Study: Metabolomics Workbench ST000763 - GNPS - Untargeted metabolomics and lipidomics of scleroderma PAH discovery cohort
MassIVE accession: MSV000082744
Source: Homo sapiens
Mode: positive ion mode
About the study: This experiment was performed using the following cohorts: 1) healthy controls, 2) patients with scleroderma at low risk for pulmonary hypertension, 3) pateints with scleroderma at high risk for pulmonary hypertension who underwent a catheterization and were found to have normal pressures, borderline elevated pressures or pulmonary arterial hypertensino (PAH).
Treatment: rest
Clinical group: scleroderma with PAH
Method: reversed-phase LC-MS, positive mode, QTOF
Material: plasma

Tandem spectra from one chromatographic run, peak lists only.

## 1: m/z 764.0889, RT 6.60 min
124.9997 (4), 184.0733 (100), 185.0759 (42), 186.0776 (37), 187.0807 (6), 579.5344 (30)

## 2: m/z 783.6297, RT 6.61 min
146.9816 (6), 184.0734 (100), 578.5213 (10), 599.5024 (5), 600.5029 (34), 723.4888 (5), 724.4965 (52)

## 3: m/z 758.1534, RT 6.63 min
184.0728 (100), 185.0758 (6)

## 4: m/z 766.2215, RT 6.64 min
184.0733 (100), 339.2889 (5), 526.3284 (9), 577.5245 (6), 579.5326 (12), 580.5354 (10), 580.5557 (6), 581.5436 (44), 625.5199 (99), 707.4968 (7)

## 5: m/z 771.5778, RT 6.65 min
184.0734 (100), 185.0763 (16), 723.4944 (6), 760.5843 (43)

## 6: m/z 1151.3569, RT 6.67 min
184.0741 (6), 723.4908 (9), 760.5816 (82), 761.5887 (9), 782.5627 (100), 783.5723 (7), 1151.3582 (38)

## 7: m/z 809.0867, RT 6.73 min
146.9812 (6), 184.0740 (100), 603.5268 (9), 603.5526 (4), 604.5441 (7), 625.5154 (34), 626.5233 (25), 649.5167 (8), 749.5087 (39), 750.5092 (41), 786.6037 (35), 787.6314 (5), 788.6132 (11), 789.6209 (5), 791.6471 (4), 806.0172 (5)

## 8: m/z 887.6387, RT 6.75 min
184.0734 (10), 786.5978 (100), 787.6013 (19), 887.6324 (26)

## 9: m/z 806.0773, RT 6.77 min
163.0137 (1), 184.0752 (6), 502.2671 (1), 502.3293 (9), 503.3260 (1), 504.3332 (2), 506.2955 (2), 506.3595 (7), 506.3842 (2), 507.3549 (1), 507.3758 (2), 603.5270 (4), 604.5301 (3), 622.5640 (1), 663.4320 (1), 663.4550 (1), 663.9418 (3), 663.9620 (3), 664.4351 (2), 665.9649 (1), 765.4808 (1), 786.5804 (2), 786.6200 (1), 787.5901 (1), 787.6207 (1), 789.6016 (2), 803.4977 (1), 806.0732 (100)

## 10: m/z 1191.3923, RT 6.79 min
184.0732 (11), 786.6005 (100), 787.6004 (36), 788.6077 (8), 808.5790 (47), 809.5801 (46), 810.5916 (52), 811.6058 (5), 1191.3879 (25)

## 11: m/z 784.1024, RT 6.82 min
184.0722 (100), 185.0755 (6)

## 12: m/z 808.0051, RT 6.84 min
146.9820 (5), 184.0731 (46), 603.5323 (12), 625.5131 (46), 749.5045 (62), 786.5978 (100), 787.6018 (75), 788.6056 (25)
